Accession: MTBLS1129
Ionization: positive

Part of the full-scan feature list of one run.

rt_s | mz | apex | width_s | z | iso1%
246 | 656.804 | 1.2e4 | 3 | 1 | 38
246 | 665.020 | 8.0e3 | 2 | - | -
246 | 815.259 | 7.9e3 | 2 | - | -
246 | 656.607 | 7.4e3 | 2 | 1 | 45
246 | 549.519 | 7.2e3 | 2 | - | -
246 | 656.216 | 7.0e3 | 2 | - | -
246 | 556.855 | 6.7e3 | 2 | 3 | 62
246 | 549.685 | 6.0e3 | 2 | - | -
246 | 666.013 | 5.8e3 | 2 | - | -
246 | 782.566 | 5.7e3 | 10 | - | -
246 | 657.209 | 5.6e3 | 2 | - | -
246 | 805.244 | 5.0e3 | 2 | 2 | 111
246 | 656.416 | 3.7e3 | 2 | - | -
246 | 547.506 | 3.3e3 | 2 | - | -
246 | 554.183 | 3.1e3 | 2 | - | -
246 | 508.323 | 2.9e3 | 2 | - | -
246 | 661.617 | 2.4e3 | 1 | - | -
246 | 658.201 | 2.3e3 | 2 | - | -
246 | 547.335 | 2.2e3 | 2 | - | -
246 | 667.005 | 2.2e3 | 1 | - | -
246 | 702.444 | 2.0e3 | 1 | - | -
246 | 664.620 | 1.4e4 | 2 | - | -
246 | 664.821 | 1.2e4 | 2 | - | -
246 | 665.613 | 9.9e3 | 2 | - | -
246 | 665.812 | 8.8e3 | 2 | 1 | 45
246 | 557.683 | 8.6e3 | 2 | 3 | 51
246 | 664.420 | 8.4e3 | 2 | - | -
246 | 665.415 | 7.9e3 | 2 | - | -
246 | 826.264 | 7.8e3 | 2 | 2 | 61
246 | 827.502 | 5.9e3 | 3 | 2 | 59
246 | 827.753 | 5.5e3 | 2 | - | -
246 | 826.015 | 4.9e3 | 2 | 2 | 147
246 | 556.688 | 4.7e3 | 2 | 3 | 137
246 | 666.605 | 4.6e3 | 3 | - | -
246 | 554.020 | 4.0e3 | 2 | - | -
246 | 561.355 | 3.6e3 | 2 | - | -
246 | 665.222 | 3.6e3 | 2 | - | -
246 | 666.409 | 3.3e3 | 1 | - | -
246 | 554.845 | 3.2e3 | 2 | 3 | 66
246 | 661.212 | 3.0e3 | 2 | - | -
246 | 661.415 | 2.8e3 | 2 | - | -
246 | 666.215 | 2.4e3 | 1 | - | -
246 | 673.425 | 1.3e4 | 2 | - | -
246 | 673.624 | 1.1e4 | 2 | - | -
246 | 674.419 | 1.1e4 | 2 | - | -
246 | 674.617 | 9.2e3 | 2 | 1 | 41
246 | 564.194 | 8.3e3 | 2 | 3 | 62
246 | 837.272 | 8.3e3 | 2 | 2 | 51
246 | 565.019 | 8.1e3 | 2 | 3 | 63
246 | 673.222 | 7.7e3 | 2 | - | -
246 | 673.825 | 7.5e3 | 2 | - | -
246 | 674.218 | 6.2e3 | 2 | - | -
246 | 564.852 | 6.2e3 | 2 | 3 | 133
246 | 674.818 | 5.9e3 | 2 | - | -
246 | 838.514 | 5.5e3 | 2 | 2 | 58
246 | 564.027 | 5.0e3 | 2 | 3 | 142
246 | 557.516 | 5.0e3 | 3 | 3 | 155
246 | 565.847 | 4.8e3 | 2 | 3 | 69
246 | 837.021 | 4.6e3 | 2 | 2 | 163
246 | 675.409 | 4.5e3 | 2 | - | -
246 | 674.025 | 3.9e3 | 2 | - | -
246 | 565.681 | 3.9e3 | 2 | 3 | 99
246 | 670.018 | 3.5e3 | 2 | - | -
246 | 838.261 | 3.3e3 | 2 | 2 | 144
246 | 562.181 | 3.3e3 | 2 | - | -
246 | 675.016 | 3.0e3 | 1 | - | -
246 | 827.253 | 2.8e3 | 2 | - | -
246 | 670.222 | 2.8e3 | 2 | - | -
246 | 562.014 | 2.5e3 | 1 | 3 | 114
246 | 554.674 | 2.4e3 | 2 | 3 | 128
246 | 561.185 | 2.3e3 | 2 | 3 | 127
246 | 828.492 | 2.2e3 | 1 | - | -
246 | 555.676 | 2.2e3 | 1 | - | -
246 | 684.615 | 2.2e3 | 1 | - | -
247 | 682.233 | 1.2e4 | 2 | - | -
247 | 682.432 | 1.1e4 | 2 | - | -
247 | 683.223 | 1.0e4 | 2 | - | -
247 | 572.357 | 9.4e3 | 2 | 3 | 63
247 | 683.422 | 8.5e3 | 2 | - | -
247 | 571.534 | 8.4e3 | 2 | 3 | 63
247 | 571.699 | 8.3e3 | 2 | - | -
247 | 848.281 | 8.0e3 | 2 | 2 | 65
247 | 683.022 | 7.4e3 | 2 | 1 | 41
247 | 572.191 | 7.1e3 | 3 | 3 | 131
247 | 682.029 | 6.5e3 | 2 | - | -
247 | 849.520 | 4.8e3 | 1 | 2 | 74
247 | 683.623 | 4.7e3 | 2 | - | -
247 | 571.364 | 4.6e3 | 2 | 2 | 114
247 | 848.030 | 4.5e3 | 2 | 2 | 157
247 | 684.216 | 4.3e3 | 2 | - | -
247 | 568.693 | 3.9e3 | 2 | - | -
247 | 684.415 | 3.9e3 | 2 | - | -
247 | 678.825 | 3.9e3 | 2 | - | -
247 | 568.858 | 3.1e3 | 2 | - | -
247 | 572.038 | 3.1e3 | 1 | - | -
247 | 569.519 | 2.8e3 | 2 | - | -
247 | 576.688 | 2.7e3 | 2 | 3 | 88
247 | 573.518 | 2.5e3 | 2 | - | -
247 | 566.673 | 2.2e3 | 1 | - | -
247 | 582.688 | 2.1e3 | 2 | - | -
247 | 579.695 | 1.1e4 | 2 | 3 | 56
247 | 691.036 | 1.1e4 | 2 | - | -
247 | 691.236 | 9.8e3 | 2 | - | -
247 | 692.027 | 9.2e3 | 2 | 1 | 42
247 | 578.869 | 9.2e3 | 2 | 3 | 75
247 | 692.227 | 7.5e3 | 2 | 1 | 45
247 | 859.286 | 7.3e3 | 2 | 1 | 42
247 | 691.438 | 7.1e3 | 2 | - | -
247 | 682.633 | 7.0e3 | 2 | - | -
247 | 578.701 | 6.7e3 | 2 | 3 | 149
247 | 573.184 | 5.8e3 | 2 | - | -
247 | 690.833 | 5.8e3 | 2 | - | -
247 | 691.831 | 5.8e3 | 2 | - | -
247 | 860.523 | 5.4e3 | 2 | 2 | 66
247 | 580.524 | 5.0e3 | 2 | 3 | 59
247 | 692.428 | 4.5e3 | 2 | - | -
247 | 859.037 | 4.3e3 | 2 | 2 | 160
247 | 580.357 | 4.3e3 | 2 | 3 | 112
247 | 576.194 | 4.1e3 | 2 | - | -
247 | 576.034 | 3.9e3 | 2 | 3 | 57
247 | 682.831 | 3.9e3 | 2 | - | -
247 | 687.628 | 2.5e3 | 2 | - | -
247 | 683.824 | 2.4e3 | 1 | - | -
247 | 679.027 | 2.4e3 | 2 | - | -
247 | 576.855 | 2.3e3 | 2 | - | -
247 | 587.032 | 1.1e4 | 2 | - | -
247 | 586.207 | 1.0e4 | 2 | 3 | 69
247 | 699.841 | 9.6e3 | 2 | - | -
247 | 700.043 | 9.4e3 | 2 | - | -
247 | 579.529 | 7.6e3 | 2 | 3 | 126
247 | 701.034 | 7.5e3 | 2 | 1 | 36
247 | 870.289 | 7.2e3 | 2 | 2 | 61
247 | 586.867 | 7.0e3 | 2 | 3 | 142
247 | 700.243 | 5.8e3 | 2 | - | -
247 | 699.640 | 5.7e3 | 2 | - | -
247 | 586.042 | 5.6e3 | 2 | 3 | 172
247 | 587.367 | 5.2e3 | 2 | 3 | 88
247 | 871.533 | 4.5e3 | 2 | 2 | 56
247 | 860.775 | 4.5e3 | 2 | - | -
247 | 701.232 | 4.1e3 | 2 | - | -
247 | 584.191 | 4.1e3 | 2 | - | -
247 | 870.041 | 4.0e3 | 2 | 2 | 154
247 | 583.199 | 3.4e3 | 1 | - | -
247 | 691.637 | 3.3e3 | 2 | - | -
247 | 584.361 | 3.3e3 | 2 | - | -
247 | 871.283 | 3.1e3 | 2 | 2 | 132
247 | 701.433 | 2.4e3 | 2 | - | -
247 | 989.684 | 2.3e3 | 1 | - | -
247 | 696.434 | 2.1e3 | 2 | - | -
248 | 593.712 | 1.0e4 | 2 | - | -
248 | 708.645 | 8.6e3 | 2 | - | -
248 | 708.847 | 8.4e3 | 2 | - | -
248 | 700.833 | 7.4e3 | 2 | 1 | 53
248 | 709.637 | 6.8e3 | 3 | - | -
248 | 709.839 | 6.2e3 | 3 | - | -
248 | 595.199 | 5.8e3 | 2 | - | -
248 | 700.633 | 5.2e3 | 2 | 1 | 49
248 | 709.440 | 5.2e3 | 2 | - | -
248 | 296.118 | 4.9e3 | 3 | - | -
248 | 587.860 | 4.7e3 | 2 | 3 | 70
248 | 590.705 | 4.0e3 | 2 | 3 | 60
248 | 882.792 | 3.5e3 | 2 | - | -
248 | 591.528 | 3.3e3 | 2 | - | -
248 | 595.031 | 3.0e3 | 2 | 3 | 147
248 | 700.443 | 3.0e3 | 2 | - | -
248 | 590.872 | 3.0e3 | 2 | - | -
248 | 893.295 | 2.9e3 | 3 | 2 | 117
248 | 881.046 | 2.8e3 | 2 | - | -
248 | 591.361 | 2.4e3 | 1 | 3 | 145
248 | 696.635 | 2.1e3 | 1 | - | -
248 | 597.198 | 2.1e3 | 1 | - | -
248 | 594.370 | 1.0e4 | 3 | 3 | 58
248 | 601.708 | 1.0e4 | 2 | 3 | 57
248 | 593.546 | 9.7e3 | 2 | 3 | 67
248 | 594.202 | 7.4e3 | 2 | 3 | 116
248 | 717.651 | 7.1e3 | 2 | - | -
248 | 881.299 | 6.1e3 | 2 | 2 | 61
248 | 881.551 | 6.0e3 | 2 | - | -
248 | 600.715 | 5.7e3 | 2 | 3 | 141
248 | 709.049 | 5.4e3 | 2 | - | -
248 | 708.445 | 4.9e3 | 3 | - | -
248 | 717.853 | 4.9e3 | 2 | - | -
248 | 593.377 | 4.4e3 | 2 | - | -
248 | 717.248 | 4.3e3 | 2 | - | -
248 | 710.041 | 4.3e3 | 2 | - | -
248 | 602.370 | 4.2e3 | 2 | 3 | 110
248 | 718.843 | 3.7e3 | 2 | - | -
248 | 594.051 | 3.2e3 | 2 | - | -
248 | 892.053 | 3.1e3 | 3 | 2 | 168
248 | 709.246 | 2.7e3 | 2 | - | -
248 | 719.636 | 2.5e3 | 2 | - | -
248 | 598.702 | 2.4e3 | 1 | 3 | 100
248 | 894.046 | 2.4e3 | 2 | - | -
248 | 600.883 | 9.4e3 | 2 | 3 | 67
248 | 299.111 | 8.5e3 | 3 | - | -
248 | 718.644 | 6.5e3 | 2 | - | -
248 | 726.259 | 6.4e3 | 3 | - | -
248 | 727.450 | 5.7e3 | 2 | - | -
248 | 601.543 | 5.6e3 | 2 | 3 | 139
248 | 608.881 | 5.6e3 | 2 | 3 | 158
248 | 727.248 | 5.4e3 | 3 | 1 | 52
248 | 892.307 | 5.1e3 | 3 | 2 | 71
248 | 718.244 | 4.5e3 | 2 | - | -
248 | 609.874 | 4.3e3 | 2 | 3 | 69
248 | 602.536 | 4.2e3 | 2 | 3 | 67
248 | 610.042 | 3.7e3 | 2 | - | -
248 | 598.211 | 3.2e3 | 2 | - | -
248 | 605.209 | 2.3e3 | 1 | - | -
248 | 595.532 | 2.2e3 | 2 | - | -
248 | 609.046 | 9.5e3 | 2 | 3 | 56
248 | 616.385 | 7.9e3 | 3 | 3 | 77
248 | 608.221 | 7.6e3 | 3 | 3 | 69
248 | 615.560 | 6.9e3 | 3 | 3 | 73
248 | 726.458 | 6.8e3 | 2 | - | -
248 | 735.062 | 5.8e3 | 2 | - | -
248 | 903.311 | 5.4e3 | 3 | 2 | 72
248 | 735.264 | 5.0e3 | 2 | - | -
248 | 726.658 | 4.9e3 | 2 | - | -
248 | 736.252 | 4.6e3 | 2 | - | -
248 | 726.056 | 4.3e3 | 2 | - | -
248 | 735.463 | 3.9e3 | 2 | - | -
248 | 615.389 | 3.9e3 | 2 | - | -
248 | 914.322 | 3.7e3 | 3 | 2 | 65
248 | 727.649 | 3.6e3 | 2 | - | -
248 | 904.554 | 3.3e3 | 2 | - | -
248 | 608.720 | 3.2e3 | 2 | - | -
248 | 915.557 | 3.1e3 | 2 | - | -
248 | 613.715 | 2.8e3 | 2 | - | -
248 | 612.715 | 2.7e3 | 2 | - | -
248 | 605.381 | 2.6e3 | 2 | - | -
248 | 728.443 | 2.5e3 | 2 | - | -
248 | 728.048 | 2.3e3 | 1 | - | -
248 | 617.545 | 2.2e3 | 2 | - | -
249 | 615.725 | 7.9e3 | 3 | - | -
249 | 623.066 | 7.1e3 | 2 | - | -
249 | 616.215 | 5.7e3 | 2 | 3 | 118
249 | 736.053 | 4.5e3 | 2 | 1 | 40
249 | 743.868 | 4.5e3 | 2 | - | -
249 | 744.068 | 4.5e3 | 2 | - | -
249 | 745.062 | 4.4e3 | 2 | - | -
249 | 623.558 | 4.2e3 | 2 | 3 | 145
249 | 988.653 | 4.1e3 | 4 | - | -
249 | 914.570 | 3.7e3 | 2 | - | -
249 | 744.858 | 3.6e3 | 2 | - | -
249 | 622.727 | 3.5e3 | 2 | - | -
249 | 616.065 | 3.2e3 | 2 | - | -
249 | 925.577 | 3.2e3 | 2 | - | -
249 | 744.266 | 3.1e3 | 2 | - | -
249 | 734.859 | 3.1e3 | 2 | - | -
249 | 735.856 | 3.1e3 | 2 | - | -
249 | 736.451 | 2.7e3 | 2 | - | -
249 | 624.384 | 2.6e3 | 2 | 3 | 114
249 | 743.666 | 2.4e3 | 3 | - | -
249 | 620.224 | 2.2e3 | 1 | - | -
249 | 926.813 | 2.1e3 | 3 | - | -
249 | 623.722 | 8.0e3 | 2 | 3 | 58
249 | 622.894 | 6.1e3 | 3 | 3 | 94
249 | 630.234 | 6.0e3 | 2 | 3 | 63
249 | 631.061 | 5.6e3 | 2 | 3 | 73
249 | 630.896 | 4.1e3 | 2 | 3 | 146
249 | 752.672 | 4.0e3 | 2 | - | -
249 | 988.711 | 3.9e3 | 3 | - | -
249 | 753.864 | 3.8e3 | 2 | - | -
249 | 752.874 | 3.7e3 | 2 | - | -
249 | 925.325 | 3.6e3 | 2 | 2 | 69
249 | 753.665 | 3.3e3 | 3 | - | -
249 | 753.074 | 3.2e3 | 2 | - | -
249 | 745.258 | 2.9e3 | 2 | - | -
249 | 937.818 | 2.9e3 | 2 | - | -
249 | 639.226 | 2.6e3 | 2 | - | -
249 | 632.217 | 2.5e3 | 1 | - | -
249 | 926.564 | 2.4e3 | 1 | - | -
249 | 628.220 | 2.4e3 | 1 | - | -
249 | 637.738 | 5.2e3 | 2 | - | -
249 | 638.395 | 4.2e3 | 2 | 3 | 85
249 | 638.229 | 3.5e3 | 2 | 3 | 109
249 | 988.768 | 3.4e3 | 2 | - | -
249 | 630.064 | 3.3e3 | 2 | 3 | 167
249 | 947.337 | 3.2e3 | 1 | - | -
249 | 947.589 | 2.8e3 | 3 | - | -
249 | 936.334 | 2.8e3 | 3 | 2 | 75
249 | 762.669 | 2.7e3 | 2 | - | -
249 | 812.758 | 2.6e3 | 2 | 3 | 94
249 | 754.062 | 2.5e3 | 2 | - | -
249 | 637.404 | 2.5e3 | 1 | - | -
249 | 638.076 | 2.4e3 | 2 | - | -
249 | 948.823 | 2.4e3 | 2 | - | -
249 | 634.727 | 2.1e3 | 2 | - | -
250 | 231.910 | 5.9e3 | 6 | - | -
250 | 637.574 | 4.6e3 | 2 | 3 | 85
250 | 645.734 | 3.6e3 | 2 | 3 | 70
250 | 644.911 | 3.4e3 | 2 | 3 | 92
250 | 770.482 | 2.9e3 | 2 | - | -
250 | 761.880 | 2.7e3 | 2 | - | -
250 | 644.740 | 2.3e3 | 2 | 3 | 161
250 | 646.728 | 2.1e3 | 2 | - | -
250 | 500.327 | 6.0e3 | 3 | 1 | 28
250 | 645.902 | 3.7e3 | 2 | - | -
250 | 653.239 | 3.3e3 | 2 | - | -
250 | 375.236 | 3.3e3 | 2 | - | -
250 | 653.071 | 3.3e3 | 2 | 3 | 60
250 | 652.246 | 3.1e3 | 2 | 3 | 69
250 | 652.413 | 2.9e3 | 2 | - | -
250 | 958.592 | 2.3e3 | 2 | - | -
250 | 771.477 | 2.3e3 | 3 | - | -
250 | 823.424 | 2.2e3 | 2 | - | -
250 | 568.785 | 2.1e3 | 2 | - | -
250 | 722.467 | 1.1e4 | 2 | 1 | 41
250 | 500.319 | 5.6e3 | 2 | 1 | 30
250 | 698.446 | 5.5e3 | 2 | 1 | 40
250 | 658.416 | 5.3e3 | 2 | 1 | 51
250 | 684.431 | 3.8e3 | 2 | - | -
250 | 482.312 | 3.6e3 | 2 | - | -
250 | 659.750 | 3.2e3 | 2 | - | -
250 | 659.585 | 2.6e3 | 2 | - | -
250 | 780.080 | 2.3e3 | 2 | - | -
251 | 660.577 | 2.4e3 | 2 | - | -
251 | 667.915 | 2.1e3 | 2 | - | -
251 | 274.968 | 2.4e3 | 7 | - | -
252 | 213.146 | 4.0e3 | 3 | - | -
252 | 752.558 | 3.7e3 | 29 | - | -
253 | 493.166 | 2.1e3 | 2 | - | -
253 | 272.933 | 8.4e3 | 5 | - | -
253 | 261.110 | 7.8e3 | 3 | - | -
253 | 226.182 | 4.2e3 | 3 | - | -
253 | 487.151 | 2.8e3 | 2 | - | -
253 | 787.598 | 2.1e3 | 3 | - | -
254 | 266.174 | 5.0e3 | 2 | - | -
254 | 357.137 | 4.2e3 | 4 | - | -
254 | 788.619 | 2.1e3 | 5 | - | -
254 | 373.219 | 2.7e3 | 3 | - | -
255 | 425.251 | 2.1e3 | 2 | - | -
255 | 307.181 | 9.0e3 | 3 | 1 | 21
255 | 808.585 | 2.3e3 | 7 | - | -
256 | 314.134 | 6.5e3 | 3 | 1 | 23
256 | 290.074 | 1.0e4 | 3 | 1 | 13
256 | 356.077 | 3.0e3 | 2 | - | -
257 | 479.144 | 1.3e4 | 3 | 1 | 17
257 | 439.162 | 2.8e3 | 2 | - | -
257 | 702.443 | 3.1e3 | 2 | - | -
257 | 761.588 | 3.7e3 | 31 | - | -
258 | 202.216 | 6.8e3 | 2 | - | -
259 | 262.110 | 9.0e3 | 4 | - | -
259 | 247.894 | 2.6e3 | 3 | - | -
259 | 245.138 | 6.3e3 | 3 | - | -
260 | 247.891 | 2.5e3 | 5 | - | -
261 | 759.575 | 2.3e3 | 13 | - | -
261 | 262.236 | 7.2e3 | 3 | - | -
262 | 738.439 | 1.4e4 | 4 | 1 | 33
262 | 255.010 | 2.2e3 | 15 | - | -
264 | 323.083 | 3.7e3 | 3 | - | -
264 | 247.894 | 2.7e3 | 5 | - | -
264 | 245.135 | 1.1e4 | 3 | - | -
264 | 163.075 | 5.0e3 | 3 | - | -
264 | 244.225 | 3.3e3 | 2 | - | -
264 | 147.035 | 2.6e3 | 12 | - | -
264 | 226.218 | 3.1e3 | 3 | - | -
265 | 217.104 | 2.1e3 | 10 | - | -
265 | 216.098 | 3.4e3 | 2 | - | -
265 | 241.999 | 2.3e3 | 3 | - | -
265 | 210.186 | 3.6e3 | 3 | - | -
266 | 181.086 | 2.2e3 | 1 | - | -
266 | 247.891 | 2.8e3 | 3 | - | -
267 | 584.361 | 4.6e3 | 2 | - | -
267 | 741.460 | 3.1e3 | 2 | - | -
267 | 89.509 | 2.2e3 | 3 | - | -
267 | 330.196 | 2.7e3 | 3 | - | -
268 | 272.936 | 9.5e3 | 16 | - | -
268 | 187.055 | 3.0e3 | 49 | - | -
268 | 759.572 | 2.2e3 | 17 | - | -
268 | 257.979 | 5.8e3 | 47 | - | -
269 | 657.233 | 2.6e3 | 12 | - | -
270 | 274.968 | 2.4e3 | 3 | - | -
270 | 192.137 | 3.1e3 | 3 | - | -
271 | 280.097 | 8.7e3 | 2 | - | -
271 | 231.907 | 8.5e3 | 28 | - | -
271 | 101.950 | 8.1e3 | 1 | - | -
272 | 272.936 | 9.7e3 | 3 | - | -
272 | 353.142 | 3.1e3 | 3 | - | -
272 | 240.965 | 2.0e3 | 6 | - | -
272 | 181.121 | 3.8e3 | 3 | - | -
273 | 147.034 | 2.7e3 | 3 | - | -
273 | 282.903 | 4.3e3 | 6 | - | -
273 | 204.886 | 2.2e3 | 4 | - | -
274 | 557.219 | 4.9e3 | 3 | 1 | 27
274 | 274.968 | 2.5e3 | 3 | - | -
274 | 271.916 | 2.3e3 | 23 | - | -
275 | 274.965 | 2.6e3 | 8 | - | -
276 | 265.190 | 4.4e3 | 3 | - | -
276 | 259.094 | 3.0e3 | 2 | - | -
276 | 287.173 | 1.3e4 | 3 | 1 | 18
276 | 232.203 | 2.4e3 | 3 | - | -
277 | 265.193 | 4.4e3 | 3 | - | -
277 | 249.915 | 2.4e3 | 3 | - | -
277 | 217.104 | 2.3e3 | 4 | - | -
277 | 231.910 | 6.1e3 | 7 | - | -
277 | 147.037 | 2.5e3 | 3 | - | -
277 | 241.995 | 2.1e3 | 4 | - | -
277 | 367.135 | 1.1e4 | 3 | 1 | 18
277 | 257.975 | 5.4e3 | 8 | - | -
